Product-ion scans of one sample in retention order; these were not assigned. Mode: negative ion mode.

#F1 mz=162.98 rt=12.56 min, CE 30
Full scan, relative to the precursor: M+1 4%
{"data": [[73.0285, 3], [95.0147, 2], [118.9928, 100], [126.8895, 2], [149.1266, 2]]}

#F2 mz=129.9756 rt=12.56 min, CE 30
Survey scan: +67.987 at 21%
{"data": [[61.9877, 100], [87.0448, 2], [99.9256, 2]]}

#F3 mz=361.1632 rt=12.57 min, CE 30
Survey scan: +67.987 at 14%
{"data": [[92.1037, 33], [96.9758, 47], [163.9163, 9], [221.1550, 73], [236.1049, 100], [267.2628, 9], [277.0078, 9], [280.8623, 13], [293.1762, 14]]}

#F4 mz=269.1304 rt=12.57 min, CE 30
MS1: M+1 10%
{"data": [[62.9633, 100], [115.9363, 4], [124.9741, 3], [132.9792, 5], [149.0284, 3], [201.1497, 6], [269.1312, 87]]}

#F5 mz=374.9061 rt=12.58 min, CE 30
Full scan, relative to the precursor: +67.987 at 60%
{"data": [[102.9563, 100], [112.9852, 22], [217.8866, 6], [302.4966, 6]]}

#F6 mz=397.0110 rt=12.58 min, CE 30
{"data": [[92.1103, 61], [99.8683, 27], [207.9140, 23], [217.1761, 26], [271.2735, 25], [329.2329, 100], [385.4353, 29]]}

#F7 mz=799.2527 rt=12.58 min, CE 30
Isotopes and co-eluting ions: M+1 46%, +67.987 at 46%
{"data": [[152.9960, 42], [179.0567, 15], [241.0117, 30], [279.2326, 65], [315.0479, 35], [330.9785, 10], [415.2241, 9], [595.2893, 100], [596.2960, 9], [787.2034, 8]]}

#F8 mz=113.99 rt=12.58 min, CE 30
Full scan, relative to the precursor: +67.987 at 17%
{"data": [[68.9950, 100], [84.9902, 5]]}

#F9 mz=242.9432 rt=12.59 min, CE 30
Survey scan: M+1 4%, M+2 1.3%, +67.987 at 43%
{"data": [[146.9612, 75], [174.9560, 100]]}

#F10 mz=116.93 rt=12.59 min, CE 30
{"data": [[59.0130, 2], [69.9728, 1], [71.0132, 1], [73.0289, 17], [74.0244, 1], [92.1111, 2], [99.9254, 13], [116.9284, 100]]}

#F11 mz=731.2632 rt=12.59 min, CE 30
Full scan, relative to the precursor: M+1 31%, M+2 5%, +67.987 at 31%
{"data": [[78.9584, 3], [152.9958, 69], [181.7772, 2], [241.0124, 45], [279.2330, 100], [280.2368, 4], [315.0491, 34], [415.2285, 14], [595.2889, 88], [596.2888, 4]]}

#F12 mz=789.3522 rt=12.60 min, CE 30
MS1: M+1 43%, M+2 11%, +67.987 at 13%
{"data": [[77.0458, 5], [112.9856, 100], [220.9620, 7], [535.0655, 6], [546.5878, 6]]}

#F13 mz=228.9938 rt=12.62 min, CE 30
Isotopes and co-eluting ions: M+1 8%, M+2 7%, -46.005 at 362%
{"data": [[68.9950, 9], [112.9857, 100], [132.9922, 6], [182.9889, 44]]}

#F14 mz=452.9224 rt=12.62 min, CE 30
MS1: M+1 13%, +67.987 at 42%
{"data": [[112.9855, 100], [180.9734, 11]]}

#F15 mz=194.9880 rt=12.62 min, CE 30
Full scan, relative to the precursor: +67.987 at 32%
{"data": [[59.0130, 5], [92.9291, 6], [126.9797, 5], [128.0353, 6], [130.9926, 100], [151.9257, 5], [181.0020, 33]]}

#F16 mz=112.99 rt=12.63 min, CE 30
{"data": [[68.9951, 100], [84.9901, 6], [112.9860, 8]]}

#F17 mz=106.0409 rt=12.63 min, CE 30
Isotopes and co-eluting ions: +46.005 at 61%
{"data": [[56.2045, 14], [58.7512, 17], [61.4920, 16], [69.4605, 15], [76.2287, 15], [82.8676, 16], [101.5068, 14], [102.7686, 17], [106.0410, 100]]}

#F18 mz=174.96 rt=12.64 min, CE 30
{"data": [[118.9660, 11], [146.9613, 100], [174.9560, 9]]}

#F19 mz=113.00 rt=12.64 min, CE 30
{"data": [[68.9951, 100], [84.9905, 4]]}

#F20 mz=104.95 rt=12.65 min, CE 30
{"data": [[54.4338, 82], [60.0028, 100], [65.0139, 93], [92.3977, 87], [94.8270, 78]]}

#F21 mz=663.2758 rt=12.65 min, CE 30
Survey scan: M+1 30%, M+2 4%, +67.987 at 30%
{"data": [[152.9959, 59], [175.0318, 2], [241.0124, 42], [279.2329, 100], [280.2370, 4], [315.0487, 32], [415.2280, 8], [451.7272, 2], [595.2885, 59], [596.2911, 9]]}

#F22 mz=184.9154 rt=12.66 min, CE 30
{"data": [[99.1052, 11], [101.8711, 11], [113.9887, 15], [116.9285, 100], [118.9925, 26], [128.0648, 12], [154.1724, 11]]}

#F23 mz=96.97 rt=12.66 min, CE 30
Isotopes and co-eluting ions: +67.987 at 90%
{"data": [[78.9585, 100], [96.9694, 20]]}

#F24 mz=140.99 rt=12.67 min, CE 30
{"data": [[69.0342, 20], [72.9924, 100], [75.9159, 18]]}

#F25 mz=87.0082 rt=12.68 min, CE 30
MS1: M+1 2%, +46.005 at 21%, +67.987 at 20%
{"data": [[58.2941, 6], [83.4804, 5], [84.3656, 6], [87.0082, 100]]}

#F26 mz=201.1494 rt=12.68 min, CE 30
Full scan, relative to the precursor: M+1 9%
{"data": [[69.9840, 6], [155.1438, 48], [201.1495, 100]]}

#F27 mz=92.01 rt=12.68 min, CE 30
{"data": [[52.9024, 11], [65.0138, 100]]}

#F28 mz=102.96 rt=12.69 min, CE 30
{"data": [[54.8325, 22], [59.0130, 54], [64.8071, 22], [72.1118, 23], [74.9611, 100]]}

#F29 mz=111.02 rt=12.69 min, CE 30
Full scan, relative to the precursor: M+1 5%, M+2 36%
{"data": [[59.0131, 100], [65.0009, 6], [68.0132, 4], [92.1102, 7], [94.9803, 3], [111.0198, 35]]}

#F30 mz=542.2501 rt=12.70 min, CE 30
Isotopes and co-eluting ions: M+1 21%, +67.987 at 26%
{"data": [[152.9962, 34], [196.0380, 16], [262.0084, 3], [277.2173, 100], [278.2207, 11], [280.0230, 4], [316.6724, 3], [455.2190, 3], [474.2610, 5], [506.1882, 3]]}

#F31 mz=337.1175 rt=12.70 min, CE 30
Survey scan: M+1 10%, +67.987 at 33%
{"data": [[62.9633, 25], [68.0317, 3], [71.9418, 4], [81.1170, 4], [92.1107, 5], [132.9793, 5], [269.1310, 100]]}

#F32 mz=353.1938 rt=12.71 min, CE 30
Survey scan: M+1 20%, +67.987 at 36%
{"data": [[59.0130, 21], [148.9574, 24], [171.2009, 10], [213.1860, 13], [248.8417, 10], [267.1969, 15], [285.2060, 100]]}

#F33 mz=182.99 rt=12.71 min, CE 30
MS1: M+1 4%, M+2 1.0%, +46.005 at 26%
{"data": [[68.9951, 25], [112.9854, 100], [113.9892, 2]]}

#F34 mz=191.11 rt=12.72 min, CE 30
{"data": [[58.9578, 3], [87.9248, 2], [92.1035, 2], [102.9484, 64], [111.0086, 3], [146.9386, 20], [191.1080, 100]]}

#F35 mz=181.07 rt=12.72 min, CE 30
{"data": [[59.0130, 2], [68.9952, 6], [71.0131, 2], [86.9859, 11], [89.0238, 3], [101.0240, 3], [112.9854, 100], [181.0720, 9]]}

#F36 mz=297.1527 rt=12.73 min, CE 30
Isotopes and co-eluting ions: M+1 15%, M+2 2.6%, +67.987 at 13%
{"data": [[50.0335, 1], [68.9950, 1], [92.9277, 1], [102.9567, 1], [112.9855, 1], [144.0278, 1], [183.0116, 4], [297.1530, 100]]}

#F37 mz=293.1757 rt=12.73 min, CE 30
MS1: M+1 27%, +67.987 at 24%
{"data": [[89.0240, 12], [112.9855, 22], [132.8282, 6], [157.0114, 9], [192.1167, 7], [193.1595, 38], [220.1464, 46], [221.1551, 100], [236.1059, 87], [293.1783, 35]]}

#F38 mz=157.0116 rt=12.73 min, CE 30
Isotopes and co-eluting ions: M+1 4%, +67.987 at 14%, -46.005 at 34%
{"data": [[89.0238, 100]]}

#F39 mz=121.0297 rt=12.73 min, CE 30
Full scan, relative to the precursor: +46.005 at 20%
{"data": [[69.9170, 12], [83.8141, 12], [94.0294, 16], [121.0295, 100]]}

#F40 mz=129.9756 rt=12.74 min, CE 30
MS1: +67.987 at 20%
{"data": [[61.9877, 100], [87.0448, 3]]}

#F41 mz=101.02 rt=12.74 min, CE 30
{"data": [[53.0795, 18], [59.0131, 29], [73.0288, 93], [101.0240, 100]]}

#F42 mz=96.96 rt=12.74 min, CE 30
{"data": [[78.9585, 100], [96.9599, 42]]}

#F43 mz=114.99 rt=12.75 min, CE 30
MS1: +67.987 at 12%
{"data": [[52.9047, 9], [68.9951, 100], [69.9982, 52], [71.0131, 9], [89.0137, 13], [92.1102, 12]]}

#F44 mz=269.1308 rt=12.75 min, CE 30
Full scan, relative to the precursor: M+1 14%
{"data": [[62.9633, 100], [201.1500, 2], [269.1314, 81]]}

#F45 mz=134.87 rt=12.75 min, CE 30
{"data": [[60.8935, 42], [61.9109, 49], [115.0206, 100]]}

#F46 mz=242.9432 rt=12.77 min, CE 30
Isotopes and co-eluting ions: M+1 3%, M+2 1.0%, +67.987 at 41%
{"data": [[146.9612, 78], [174.9560, 100]]}

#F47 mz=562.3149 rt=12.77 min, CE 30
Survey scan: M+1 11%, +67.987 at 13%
{"data": [[112.9858, 4], [158.0344, 2], [171.0934, 2], [222.9613, 3], [277.2172, 100], [277.2448, 4], [278.2209, 4], [457.4312, 3]]}

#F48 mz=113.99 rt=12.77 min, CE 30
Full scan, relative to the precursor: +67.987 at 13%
{"data": [[68.9950, 100], [69.9984, 2], [84.9904, 5]]}

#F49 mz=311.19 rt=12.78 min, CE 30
{"data": [[146.9613, 11], [174.9561, 50], [223.2065, 100], [224.2096, 9], [249.1861, 7], [267.1965, 24], [293.1781, 2], [293.2106, 11]]}

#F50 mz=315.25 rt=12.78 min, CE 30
{"data": [[89.9677, 1], [112.9847, 2], [134.0875, 1], [178.9491, 2], [297.2437, 6], [313.2383, 4], [315.2536, 100]]}

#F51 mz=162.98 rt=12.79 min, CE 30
{"data": [[59.0130, 3], [74.0322, 3], [95.9239, 2], [118.9928, 100]]}

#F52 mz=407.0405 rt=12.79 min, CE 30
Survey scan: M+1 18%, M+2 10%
{"data": [[94.9804, 26], [96.9759, 100], [224.1375, 22], [323.0190, 80]]}

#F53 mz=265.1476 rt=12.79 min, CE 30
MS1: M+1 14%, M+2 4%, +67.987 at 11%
{"data": [[96.9595, 26], [265.1476, 100]]}

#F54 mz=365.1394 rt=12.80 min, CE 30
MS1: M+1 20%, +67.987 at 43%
{"data": [[65.9861, 2], [80.9647, 17], [110.9669, 3], [137.0762, 3], [190.1856, 2], [215.8125, 2], [297.1526, 100], [298.1565, 3], [302.8105, 3]]}

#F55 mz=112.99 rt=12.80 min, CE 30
{"data": [[68.9951, 100], [84.9901, 8]]}

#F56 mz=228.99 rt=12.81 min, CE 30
{"data": [[68.9949, 9], [112.9855, 100], [132.9917, 3], [182.9889, 38]]}

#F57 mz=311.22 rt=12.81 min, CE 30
{"data": [[146.9611, 11], [171.1039, 3], [174.9559, 64], [175.9601, 3], [223.2062, 100], [224.2097, 9], [249.1862, 5], [267.1965, 18], [293.2113, 19], [311.2225, 18]]}

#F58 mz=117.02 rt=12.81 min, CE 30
{"data": [[59.0130, 8], [73.0289, 88], [99.9254, 100], [117.0196, 15]]}

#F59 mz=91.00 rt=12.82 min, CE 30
{"data": [[56.0867, 94], [68.3977, 100], [77.0984, 78], [80.6739, 76]]}

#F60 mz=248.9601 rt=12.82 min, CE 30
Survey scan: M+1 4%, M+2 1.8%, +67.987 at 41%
{"data": [[112.9858, 100], [154.9733, 3]]}

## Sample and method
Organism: Zea mays
Mass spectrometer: Thermo Q Exactive Orbitrap
Material: Maize kernel
Time: 16 days after pollination
Method: negative mode
Treatment: control temperature (normal day / normal night)
Sample: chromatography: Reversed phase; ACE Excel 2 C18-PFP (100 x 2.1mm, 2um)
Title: 2014 Biotron Experiment Metabolites
